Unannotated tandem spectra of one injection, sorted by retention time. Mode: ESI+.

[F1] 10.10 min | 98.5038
> 77.990	102
> 85.997	59
> 86.995	999
> 87.108	18
> 87.997	46
> 88.993	14
> 90.939	46
> 95.003	37
> 96.000	836
> 97.001	161

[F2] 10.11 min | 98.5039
> 77.989	65
> 78.989	14
> 82.986	34
> 85.998	39
> 86.996	958
> 90.000	22
> 90.938	35
> 95.003	51
> 96.001	999
> 97.004	75

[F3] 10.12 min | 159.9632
> 90.937	487
> 97.960	278
> 108.953	266
> 113.959	266
> 118.933	350
> 136.949	270
> 141.951	592
> 148.958	387
> 149.979	266
> 159.962	999

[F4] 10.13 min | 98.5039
> 77.989	84
> 82.987	25
> 85.997	57
> 86.996	843
> 87.997	22
> 90.939	37
> 95.004	28
> 96.001	999
> 97.001	79

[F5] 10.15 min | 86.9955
> 74.928	129
> 77.991	237
> 81.989	180
> 86.997	999

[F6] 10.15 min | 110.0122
> 77.990	99
> 85.997	71
> 86.995	999
> 87.996	36
> 95.003	41
> 96.001	830
> 97.001	33
> 99.006	78
> 99.940	34
> 105.007	111

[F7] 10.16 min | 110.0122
> 77.990	94
> 85.998	51
> 86.995	999
> 87.997	29
> 95.003	24
> 96.001	684
> 97.000	31
> 99.004	51
> 99.940	31
> 105.007	75

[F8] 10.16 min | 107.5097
> 76.992	400
> 81.987	126
> 84.007	122
> 85.999	751
> 86.996	999
> 95.002	961
> 95.998	583
> 102.016	114
> 104.007	111
> 105.007	255

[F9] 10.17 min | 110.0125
> 77.990	53
> 85.998	44
> 86.996	999
> 87.997	26
> 95.004	31
> 96.001	638
> 97.003	29
> 99.004	65
> 99.941	29
> 105.007	58

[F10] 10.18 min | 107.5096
> 76.993	160
> 85.997	999
> 86.995	275
> 88.923	287
> 93.013	170
> 95.004	486
> 95.117	112
> 96.001	272
> 98.007	117
> 99.007	75

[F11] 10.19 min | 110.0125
> 77.990	66
> 85.998	41
> 86.996	999
> 87.996	20
> 95.003	37
> 96.001	716
> 97.001	32
> 99.006	67
> 99.939	31
> 105.006	74

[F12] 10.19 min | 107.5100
> 76.995	151
> 85.997	999
> 86.996	883
> 88.943	90
> 93.014	220
> 95.004	874
> 96.002	267
> 97.957	69
> 104.008	108

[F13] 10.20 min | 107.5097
> 76.993	67
> 85.998	999
> 86.995	256
> 88.928	100
> 93.014	77
> 95.005	793
> 96.003	296
> 100.936	43

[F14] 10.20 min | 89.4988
> 77.990	53
> 82.989	22
> 85.998	56
> 86.995	999
> 87.033	12
> 87.100	17
> 87.117	16

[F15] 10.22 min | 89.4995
> 74.986	18
> 76.992	22
> 77.990	49
> 82.988	22
> 83.994	22
> 85.998	163
> 86.996	999

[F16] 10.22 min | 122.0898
> 90.940	107
> 95.039	34
> 99.941	212
> 100.936	53
> 103.052	56
> 105.061	999
> 107.946	53
> 108.951	60
> 113.954	131
> 122.088	177

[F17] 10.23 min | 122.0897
> 79.008	35
> 90.939	64
> 98.933	40
> 99.939	81
> 103.038	45
> 105.062	999
> 106.064	47
> 113.958	152
> 117.947	39
> 122.091	127

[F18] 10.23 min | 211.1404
> 98.050	217
> 114.090	147
> 154.067	221
> 162.004	270
> 169.100	112
> 183.147	133
> 188.981	102
> 195.085	112
> 207.797	137
> 211.140	999

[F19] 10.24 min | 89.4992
> 76.999	21
> 86.001	110
> 86.995	999
> 87.022	15

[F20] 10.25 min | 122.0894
> 79.044	47
> 88.016	28
> 90.940	53
> 97.022	36
> 99.940	98
> 105.062	999
> 106.065	137
> 107.009	37
> 113.957	344
> 122.090	241

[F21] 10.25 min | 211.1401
> 86.087	75
> 96.071	64
> 98.057	103
> 110.055	73
> 114.088	126
> 143.996	53
> 156.071	205
> 185.954	53
> 197.127	73
> 211.139	999

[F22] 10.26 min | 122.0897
> 79.039	31
> 88.945	31
> 98.921	26
> 99.939	131
> 103.045	25
> 105.062	999
> 106.067	154
> 108.954	40
> 113.957	112
> 122.090	223

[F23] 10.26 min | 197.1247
> 98.052	183
> 109.069	115
> 110.063	247
> 111.069	141
> 140.950	170
> 167.062	99
> 169.124	109
> 172.976	102
> 181.107	109
> 197.127	999

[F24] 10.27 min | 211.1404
> 86.089	203
> 110.062	74
> 114.091	175
> 125.983	78
> 132.029	88
> 138.122	78
> 154.069	74
> 183.148	102
> 186.105	96
> 211.138	999

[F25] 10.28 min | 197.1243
> 110.066	301
> 111.073	84
> 140.947	147
> 153.954	79
> 154.074	79
> 154.967	81
> 162.096	99
> 169.133	136
> 172.974	81
> 197.124	999

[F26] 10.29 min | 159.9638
> 90.940	188
> 97.960	338
> 113.956	348
> 130.967	178
> 131.970	370
> 135.940	174
> 141.952	341
> 148.974	245
> 150.950	178
> 159.964	999

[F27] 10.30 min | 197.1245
> 98.049	72
> 111.063	70
> 117.064	83
> 124.105	67
> 134.082	67
> 138.067	81
> 140.950	97
> 166.060	67
> 169.130	83
> 197.125	999

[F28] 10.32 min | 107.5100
> 76.993	180
> 78.001	191
> 84.006	180
> 85.998	759
> 86.996	339
> 88.011	158
> 95.003	999
> 96.003	311
> 104.009	191
> 105.010	164

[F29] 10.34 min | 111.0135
> 77.989	83
> 86.996	999
> 87.996	67
> 90.940	36
> 96.002	672
> 97.002	131
> 99.006	128
> 105.007	108
> 106.008	137
> 108.012	47

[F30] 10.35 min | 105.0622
> 79.044	113
> 80.049	41
> 86.996	33
> 103.047	97
> 105.064	999

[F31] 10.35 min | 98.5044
> 86.966	50
> 86.996	999
> 87.997	78
> 90.945	141
> 96.001	617
> 97.002	112

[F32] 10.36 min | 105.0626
> 79.046	136
> 90.013	71
> 103.043	30
> 105.062	999

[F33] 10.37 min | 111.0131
> 77.989	70
> 86.996	999
> 88.997	23
> 96.002	624
> 97.002	122
> 97.999	84
> 99.003	120
> 105.007	69
> 106.006	68
> 108.007	35

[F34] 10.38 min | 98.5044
> 79.010	73
> 85.995	49
> 86.996	692
> 90.939	64
> 96.001	999
> 96.106	39
> 97.000	97

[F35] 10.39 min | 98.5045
> 86.996	999
> 88.992	60
> 90.938	139
> 95.913	41
> 96.002	226
> 97.003	68

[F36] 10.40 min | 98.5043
> 76.993	54
> 77.990	438
> 85.998	124
> 86.996	999
> 87.995	139
> 90.940	151
> 96.002	910

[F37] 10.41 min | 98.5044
> 77.992	110
> 86.000	100
> 86.996	999
> 87.993	84
> 90.941	60
> 96.002	845

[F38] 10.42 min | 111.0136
> 77.989	101
> 86.996	999
> 87.996	89
> 88.944	42
> 90.939	87
> 96.002	624
> 97.000	174
> 99.006	73
> 105.008	102
> 106.013	42

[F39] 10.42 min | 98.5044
> 86.996	999
> 88.943	66
> 90.940	58
> 96.002	780
> 97.002	215

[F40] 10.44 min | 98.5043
> 77.990	143
> 85.994	91
> 86.995	999
> 95.002	73
> 96.001	565

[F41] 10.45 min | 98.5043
> 77.988	96
> 80.003	35
> 85.999	63
> 86.996	988
> 87.029	66
> 88.941	35
> 90.940	44
> 95.970	37
> 96.002	999
> 96.097	51

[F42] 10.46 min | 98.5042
> 77.989	124
> 86.996	979
> 88.005	65
> 90.941	116
> 94.998	53
> 96.001	999

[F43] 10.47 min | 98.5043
> 86.996	601
> 87.996	82
> 90.933	99
> 96.001	999

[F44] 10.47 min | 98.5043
> 85.880	45
> 85.998	59
> 86.026	50
> 86.996	999
> 89.018	72
> 90.942	59
> 95.006	59
> 96.001	893

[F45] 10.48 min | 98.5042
> 77.989	136
> 82.990	143
> 86.995	999
> 89.942	44
> 96.001	971
> 97.004	95

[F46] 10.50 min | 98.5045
> 77.989	84
> 85.907	70
> 86.891	101
> 86.997	999
> 90.938	140
> 96.000	756
> 96.069	87

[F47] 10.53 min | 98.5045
> 77.991	194
> 86.995	995
> 90.940	58
> 95.968	109
> 96.002	999

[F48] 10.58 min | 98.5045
> 85.999	113
> 86.996	999
> 90.942	64
> 96.001	716

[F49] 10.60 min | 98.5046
> 85.999	161
> 86.981	174
> 86.996	865
> 87.070	156
> 90.939	107
> 95.002	107
> 96.001	999
> 96.095	49

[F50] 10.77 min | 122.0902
> 79.047	101
> 90.940	22
> 96.965	11
> 105.063	999
> 113.958	11
> 122.090	238

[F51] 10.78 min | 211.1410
> 84.951	86
> 86.087	104
> 114.086	119
> 138.126	104
> 143.992	54
> 153.066	56
> 154.069	61
> 181.940	75
> 183.147	190
> 211.142	999

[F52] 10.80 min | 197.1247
> 98.053	60
> 102.916	68
> 124.105	124
> 141.133	157
> 154.069	60
> 154.964	66
> 169.127	89
> 174.976	76
> 188.969	58
> 197.125	999

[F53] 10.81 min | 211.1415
> 84.955	39
> 86.089	67
> 114.083	43
> 138.124	52
> 143.990	40
> 154.066	139
> 165.011	32
> 167.111	29
> 183.143	42
> 211.142	999

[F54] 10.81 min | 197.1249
> 91.049	67
> 100.068	92
> 110.063	57
> 121.985	75
> 153.058	110
> 162.923	70
> 169.118	85
> 170.133	127
> 176.010	97
> 197.124	999

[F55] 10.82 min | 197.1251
> 113.062	41
> 124.113	30
> 125.110	35
> 159.965	35
> 164.058	33
> 169.126	110
> 174.091	43
> 174.963	36
> 176.010	36
> 197.125	999

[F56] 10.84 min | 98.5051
> 77.988	44
> 80.985	59
> 86.997	999
> 88.014	84
> 90.933	53
> 96.000	598

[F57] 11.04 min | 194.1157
> 85.933	107
> 112.956	153
> 125.965	126
> 131.961	99
> 135.037	282
> 161.044	137
> 162.082	130
> 181.058	133
> 183.071	153
> 194.115	999

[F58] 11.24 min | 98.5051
> 86.997	999
> 90.939	139
> 90.956	156
> 91.045	93
> 95.006	101
> 96.002	578

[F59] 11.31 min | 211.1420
> 86.090	238
> 98.053	81
> 146.008	55
> 153.062	79
> 154.071	57
> 166.125	59
> 169.006	75
> 172.954	63
> 183.140	87
> 211.143	999

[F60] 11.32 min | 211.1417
> 86.089	115
> 98.053	109
> 110.047	57
> 110.089	31
> 127.078	57
> 138.021	43
> 143.988	50
> 154.067	109
> 155.075	39
> 211.142	999

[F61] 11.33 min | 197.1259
> 98.052	39
> 121.097	49
> 122.025	49
> 124.104	60
> 125.065	48
> 141.130	49
> 154.067	124
> 169.129	121
> 179.098	34
> 197.126	999

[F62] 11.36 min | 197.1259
> 98.051	105
> 100.069	35
> 119.077	38
> 141.133	24
> 141.949	25
> 145.010	40
> 146.032	29
> 169.129	62
> 174.997	26
> 197.127	999

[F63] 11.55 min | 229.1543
> 94.932	70
> 97.095	190
> 118.959	165
> 145.924	80
> 181.094	575
> 204.966	75
> 205.997	105
> 217.104	95
> 229.152	999

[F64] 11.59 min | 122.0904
> 79.047	126
> 88.014	32
> 103.046	68
> 104.050	32
> 105.040	25
> 105.063	999
> 106.062	33
> 122.089	223

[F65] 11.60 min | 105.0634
> 79.045	111
> 103.047	50
> 105.064	999

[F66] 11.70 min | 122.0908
> 79.043	16
> 104.051	18
> 105.029	27
> 105.063	999
> 106.067	181
> 113.949	11
> 122.092	195

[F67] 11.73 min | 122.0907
> 79.047	125
> 105.040	62
> 105.063	999
> 106.070	41
> 109.936	17
> 122.091	204

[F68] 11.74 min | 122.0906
> 79.046	77
> 80.051	33
> 105.064	999
> 106.067	128
> 122.090	259

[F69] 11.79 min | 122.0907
> 77.029	29
> 79.052	31
> 105.063	999
> 106.067	108
> 122.092	261

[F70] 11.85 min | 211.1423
> 82.042	72
> 86.088	200
> 98.053	140
> 114.087	77
> 138.119	65
> 153.059	84
> 154.068	128
> 173.041	65
> 193.139	55
> 211.141	999

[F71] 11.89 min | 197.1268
> 97.023	53
> 145.075	62
> 152.099	69
> 183.944	69
> 197.125	999

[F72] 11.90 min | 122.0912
> 79.049	35
> 105.063	999
> 106.067	118
> 122.090	188

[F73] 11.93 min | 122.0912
> 79.046	48
> 103.049	37
> 105.063	999
> 105.136	45
> 106.068	84
> 122.091	160

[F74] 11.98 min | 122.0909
> 80.937	53
> 103.052	61
> 104.058	40
> 105.063	999
> 106.067	119
> 112.012	50
> 120.074	51
> 122.091	133

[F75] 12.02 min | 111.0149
> 83.989	99
> 86.993	80
> 87.997	256
> 88.118	55
> 97.003	999
> 97.998	227
> 100.007	124
> 106.008	355
> 106.124	66
> 109.014	88

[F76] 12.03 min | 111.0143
> 83.989	121
> 87.996	861
> 88.994	130
> 96.927	92
> 97.002	999
> 97.115	75
> 97.999	355
> 106.009	489
> 107.003	146
> 111.012	88

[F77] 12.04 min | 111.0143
> 87.996	714
> 92.994	214
> 96.000	272
> 97.002	616
> 97.064	149
> 98.000	616
> 106.010	999
> 107.008	266

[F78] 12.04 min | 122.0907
> 103.050	33
> 105.063	999
> 106.068	138
> 122.091	389

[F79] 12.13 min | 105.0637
> 79.047	135
> 103.049	173
> 105.062	999

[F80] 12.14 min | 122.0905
> 79.047	63
> 79.914	58
> 99.949	38
> 100.939	36
> 103.048	38
> 105.062	999
> 106.070	77
> 116.972	65
> 122.088	274

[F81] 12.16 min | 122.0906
> 88.996	45
> 90.941	41
> 99.941	22
> 105.063	999
> 113.948	45
> 122.091	289

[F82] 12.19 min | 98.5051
> 77.990	194
> 78.993	74
> 86.000	222
> 86.996	691
> 87.998	102
> 88.997	83
> 96.002	481
> 97.002	999

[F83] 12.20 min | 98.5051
> 77.989	285
> 78.989	102
> 85.999	272
> 86.997	999
> 87.998	366
> 90.942	81
> 95.009	145
> 96.002	982
> 97.003	361

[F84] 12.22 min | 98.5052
> 77.991	74
> 86.997	743
> 87.997	58
> 95.003	54
> 96.002	999
> 97.003	223

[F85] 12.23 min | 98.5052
> 77.991	151
> 78.990	53
> 85.996	89
> 86.997	999
> 87.995	20
> 88.943	49
> 90.980	62
> 95.005	73
> 96.002	855
> 97.002	288

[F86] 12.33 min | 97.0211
> 77.987	104
> 85.998	154
> 86.996	999
> 90.946	62

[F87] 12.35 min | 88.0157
> 77.992	791
> 86.000	999

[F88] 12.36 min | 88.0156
> 86.495	999

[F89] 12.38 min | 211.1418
> 84.950	178
> 86.087	123
> 136.921	110
> 138.119	107
> 146.005	78
> 149.937	123
> 161.988	91
> 185.074	84
> 188.971	84
> 211.142	999

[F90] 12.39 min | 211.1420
> 84.946	74
> 86.087	205
> 98.983	72
> 108.908	53
> 125.979	74
> 143.990	117
> 154.068	74
> 164.006	57
> 170.996	80
> 211.142	999

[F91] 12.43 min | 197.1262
> 98.052	722
> 109.000	832
> 115.960	749
> 129.036	999
> 133.963	555
> 154.069	888
> 154.962	472
> 166.023	527
> 175.973	805
> 195.109	805

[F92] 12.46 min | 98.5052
> 86.996	533
> 93.013	131
> 94.999	131
> 96.002	999

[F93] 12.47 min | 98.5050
> 77.991	112
> 85.997	50
> 86.997	764
> 88.872	44
> 90.944	42
> 96.003	999

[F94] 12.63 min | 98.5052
> 86.997	540
> 87.079	87
> 87.112	39
> 88.944	63
> 95.000	63
> 96.003	999
> 97.001	193

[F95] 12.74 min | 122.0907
> 79.046	123
> 81.028	30
> 88.989	14
> 103.038	28
> 105.063	999
> 106.066	189
> 106.845	25
> 122.091	323

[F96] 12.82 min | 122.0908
> 79.008	12
> 79.046	19
> 80.044	27
> 103.044	17
> 105.026	13
> 105.063	999
> 106.065	127
> 107.100	20
> 122.091	115

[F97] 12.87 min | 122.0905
> 79.046	127
> 88.018	23
> 97.985	42
> 103.051	41
> 105.063	999
> 106.024	20
> 106.067	22
> 122.091	332

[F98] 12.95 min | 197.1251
> 84.027	74
> 98.051	135
> 105.989	74
> 111.076	63
> 154.073	110
> 157.003	65
> 165.997	65
> 169.130	65
> 191.994	72
> 197.126	999

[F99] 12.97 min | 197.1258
> 84.953	82
> 120.057	64
> 124.105	61
> 125.109	90
> 154.959	85
> 156.969	169
> 167.083	67
> 169.134	102
> 174.973	113
> 197.126	999

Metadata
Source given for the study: Homo sapiens
Acquired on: maXis
Preparation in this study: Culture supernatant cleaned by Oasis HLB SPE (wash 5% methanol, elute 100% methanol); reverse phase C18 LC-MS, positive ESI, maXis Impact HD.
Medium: tryptic soy broth
Extract: SPE, 100% methanol elution
Strain: Enterococcus faecalis R712
Material: culture supernatant
Method: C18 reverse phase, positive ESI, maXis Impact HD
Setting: aerobic
Study: HMP cultures full set
